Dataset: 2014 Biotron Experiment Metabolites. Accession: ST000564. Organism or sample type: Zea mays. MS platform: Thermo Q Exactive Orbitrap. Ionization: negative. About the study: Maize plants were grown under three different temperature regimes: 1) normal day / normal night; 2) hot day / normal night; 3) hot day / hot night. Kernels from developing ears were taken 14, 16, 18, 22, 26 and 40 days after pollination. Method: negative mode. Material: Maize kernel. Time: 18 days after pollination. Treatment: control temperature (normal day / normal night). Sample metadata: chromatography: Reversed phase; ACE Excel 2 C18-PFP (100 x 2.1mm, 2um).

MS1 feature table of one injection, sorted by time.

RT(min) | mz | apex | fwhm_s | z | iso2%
14.03 | 379.209 | 5.9e4 | 6 | 1 | -
14.04 | 233.154 | 1.6e5 | 6 | 1 | -
14.04 | 634.332 | 1.0e5 | 7 | 1 | -
14.04 | 101.024 | 9.8e4 | 5 | - | -
14.05 | 937.610 | 7.4e4 | 57 | - | -
14.05 | 373.070 | 3.9e4 | 8 | - | -
14.05 | 702.321 | 3.8e4 | 6 | 1 | -
14.07 | 938.612 | 4.3e4 | 44 | - | -
14.08 | 257.131 | 7.5e4 | 5 | 1 | 31
14.08 | 225.149 | 6.4e4 | 5 | - | -
14.09 | 140.986 | 1.6e5 | 16 | - | -
14.09 | 271.227 | 4.2e4 | 6 | - | -
14.10 | 267.160 | 1.4e5 | 5 | 1 | -
14.10 | 241.181 | 3.4e4 | 5 | - | -
14.11 | 101.024 | 9.0e4 | 2 | - | -
14.11 | 970.496 | 5.7e4 | 59 | - | -
14.11 | 349.206 | 5.0e4 | 7 | - | -
14.14 | 87.008 | 1.9e5 | 14 | - | -
14.14 | 327.180 | 3.3e4 | 8 | - | -
14.15 | 291.160 | 4.3e4 | 7 | - | -
14.15 | 268.199 | 3.5e4 | 5 | - | -
14.17 | 100.961 | 7.1e4 | 37 | - | -
14.17 | 267.196 | 1.7e5 | 6 | - | -
14.18 | 588.897 | 3.3e4 | 29 | - | -
14.21 | 101.024 | 8.9e4 | 6 | - | -
14.23 | 594.964 | 1.0e5 | 16 | 1 | -
14.23 | 112.954 | 4.5e4 | 11 | - | -
14.23 | 325.238 | 3.5e4 | 4 | - | -
14.23 | 112.972 | 6.3e4 | 10 | - | -
14.23 | 307.195 | 5.2e4 | 6 | - | -
14.24 | 144.977 | 5.3e4 | 33 | - | -
14.24 | 113.017 | 4.8e4 | 18 | - | -
14.26 | 293.212 | 1.1e5 | 7 | 1 | -
14.26 | 361.206 | 5.6e4 | 4 | - | -
14.28 | 140.986 | 1.6e5 | 5 | - | -
14.28 | 405.192 | 5.7e4 | 5 | 1 | -
14.29 | 142.982 | 1.2e5 | 22 | - | -
14.30 | 101.024 | 8.8e4 | 14 | - | -
14.31 | 87.008 | 1.7e5 | 12 | - | -
14.31 | 271.227 | 8.3e4 | 5 | 1 | -
